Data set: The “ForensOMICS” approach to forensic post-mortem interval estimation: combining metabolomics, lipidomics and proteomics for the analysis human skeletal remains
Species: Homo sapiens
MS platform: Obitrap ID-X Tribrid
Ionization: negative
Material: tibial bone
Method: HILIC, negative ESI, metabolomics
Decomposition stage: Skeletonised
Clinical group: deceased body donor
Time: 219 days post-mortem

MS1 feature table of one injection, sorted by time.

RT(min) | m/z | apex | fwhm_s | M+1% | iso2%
5.31 | 1067.648 | 8.2e4 | 7 | 77 | 68
5.31 | 1064.648 | 5.0e4 | 7 | - | -
5.31 | 659.509 | 3.1e4 | 4 | - | -
5.33 | 777.634 | 4.7e4 | 7 | 58 | -
5.33 | 1158.751 | 3.6e4 | 13 | - | -
5.33 | 1191.655 | 2.9e4 | 6 | - | -
5.34 | 1063.645 | 7.0e4 | 7 | - | -
5.34 | 1152.699 | 5.8e4 | 7 | 47 | -
5.34 | 820.578 | 5.1e4 | 7 | - | -
5.35 | 672.458 | 5.1e4 | 7 | - | -
5.35 | 793.511 | 4.2e4 | 5 | 55 | -
5.35 | 732.524 | 3.2e4 | 7 | 43 | -
5.36 | 623.449 | 1.4e5 | 6 | 33 | -
5.36 | 733.500 | 1.0e5 | 8 | 53 | -
5.36 | 633.435 | 5.0e4 | 6 | 54 | -
5.36 | 730.826 | 2.8e4 | 12 | - | -
5.37 | 588.836 | 3.9e4 | 18 | - | -
5.37 | 613.422 | 3.1e4 | 5 | - | -
5.39 | 881.553 | 1.5e5 | 7 | - | -
5.39 | 758.544 | 1.3e5 | 7 | 26 | -
5.39 | 834.562 | 1.1e5 | 8 | 26 | -
5.39 | 805.586 | 7.2e4 | 7 | - | -
5.39 | 1085.914 | 4.2e4 | 5 | 87 | -
5.39 | 673.461 | 2.7e4 | 12 | - | -
5.40 | 877.553 | 3.9e4 | 10 | 81 | -
5.41 | 746.584 | 8.5e4 | 9 | 29 | -
5.41 | 1189.751 | 7.8e4 | 6 | 79 | -
5.41 | 811.587 | 3.2e4 | 3 | - | -
5.41 | 448.848 | 3.0e4 | 4 | - | -
5.41 | 469.911 | 2.8e4 | 36 | - | -
5.41 | 903.570 | 9.6e4 | 8 | 56 | -
5.41 | 719.565 | 7.8e4 | 7 | 43 | -
5.41 | 827.507 | 5.4e4 | 8 | - | -
5.41 | 882.555 | 4.8e4 | 6 | 32 | -
5.41 | 825.508 | 4.1e4 | 9 | 62 | -
5.41 | 1040.766 | 3.5e4 | 7 | - | -
5.41 | 1122.774 | 2.8e4 | 12 | - | -
5.42 | 835.613 | 9.9e4 | 8 | 60 | 28
5.43 | 865.496 | 3.0e4 | 4 | 68 | -
5.44 | 745.546 | 1.0e5 | 6 | 47 | 16
5.44 | 474.357 | 4.3e4 | 6 | - | -
5.44 | 1039.763 | 3.9e4 | 10 | - | -
5.44 | 517.460 | 3.6e4 | 27 | - | -
5.44 | 862.584 | 2.9e4 | 5 | - | -
5.44 | 828.509 | 2.8e4 | 7 | - | -
5.45 | 908.570 | 1.1e5 | 9 | 66 | -
5.45 | 616.495 | 6.8e4 | 6 | 35 | -
5.45 | 957.652 | 3.7e4 | 6 | - | -
5.45 | 1157.687 | 2.7e4 | 7 | - | -
5.46 | 1131.669 | 1.2e5 | 7 | 52 | -
5.46 | 1140.700 | 1.1e5 | 6 | 27 | -
5.46 | 891.510 | 5.3e4 | 7 | 71 | -
5.46 | 633.495 | 3.3e4 | 6 | - | -
5.46 | 858.568 | 2.9e4 | 7 | - | -
5.46 | 764.537 | 2.7e4 | 4 | - | -
5.47 | 845.543 | 8.8e4 | 6 | 53 | -
5.47 | 1191.765 | 7.0e4 | 7 | 77 | 30
5.47 | 857.563 | 2.8e4 | 9 | - | -
5.48 | 535.373 | 8.6e4 | 5 | 35 | -
5.48 | 1156.687 | 3.7e4 | 7 | - | -
5.48 | 510.349 | 2.9e4 | 12 | - | -
5.49 | 1139.696 | 1.4e5 | 6 | - | -
5.49 | 696.551 | 1.3e5 | 7 | 48 | 13
5.49 | 472.377 | 6.9e4 | 6 | 30 | -
5.49 | 632.360 | 6.3e4 | 5 | 45 | -
5.49 | 679.524 | 3.6e4 | 7 | 66 | -
5.49 | 646.506 | 2.9e4 | 8 | - | -
5.49 | 1027.226 | 2.8e4 | 5 | 77 | 94
5.50 | 749.542 | 1.1e5 | 6 | 48 | 26
5.51 | 599.327 | 3.0e4 | 9 | - | -
5.51 | 468.448 | 5.6e4 | 8 | - | -
5.51 | 453.429 | 5.1e4 | 6 | 32 | -
5.51 | 1115.652 | 3.3e4 | 5 | 50 | -
5.51 | 1080.657 | 3.0e4 | 9 | - | -
5.52 | 446.374 | 1.0e5 | 6 | 28 | -
5.54 | 467.445 | 1.6e5 | 8 | - | -
5.55 | 1107.683 | 1.2e5 | 9 | 76 | 71
5.55 | 1053.636 | 6.8e4 | 6 | 63 | 48
5.55 | 1117.712 | 5.9e4 | 9 | 64 | 33
5.55 | 707.516 | 4.8e4 | 6 | 60 | -
5.55 | 1092.694 | 3.2e4 | 9 | - | -
5.55 | 679.386 | 3.2e4 | 5 | 49 | -
5.56 | 519.403 | 1.2e5 | 5 | 36 | -
5.56 | 1081.666 | 9.7e4 | 9 | 64 | -
5.56 | 677.521 | 5.4e4 | 6 | 37 | -
5.56 | 1063.666 | 4.3e4 | 4 | 50 | -
5.57 | 885.590 | 8.8e4 | 6 | 44 | -
5.57 | 532.399 | 5.7e4 | 6 | 45 | -
5.57 | 856.613 | 3.7e4 | 5 | - | -
5.57 | 595.418 | 2.9e4 | 9 | - | -
5.57 | 555.380 | 2.7e4 | 6 | - | -
5.58 | 834.593 | 9.1e4 | 6 | - | -
5.58 | 1110.685 | 4.6e4 | 7 | - | -
5.58 | 646.376 | 3.7e4 | 5 | 48 | -
5.58 | 549.389 | 2.9e4 | 5 | - | -
5.60 | 789.482 | 2.9e4 | 9 | - | -
5.60 | 672.522 | 2.7e4 | 6 | - | -
5.61 | 1105.711 | 9.7e4 | 6 | 55 | -
5.61 | 1093.668 | 5.9e4 | 14 | - | -
5.61 | 493.460 | 5.6e4 | 7 | 37 | -
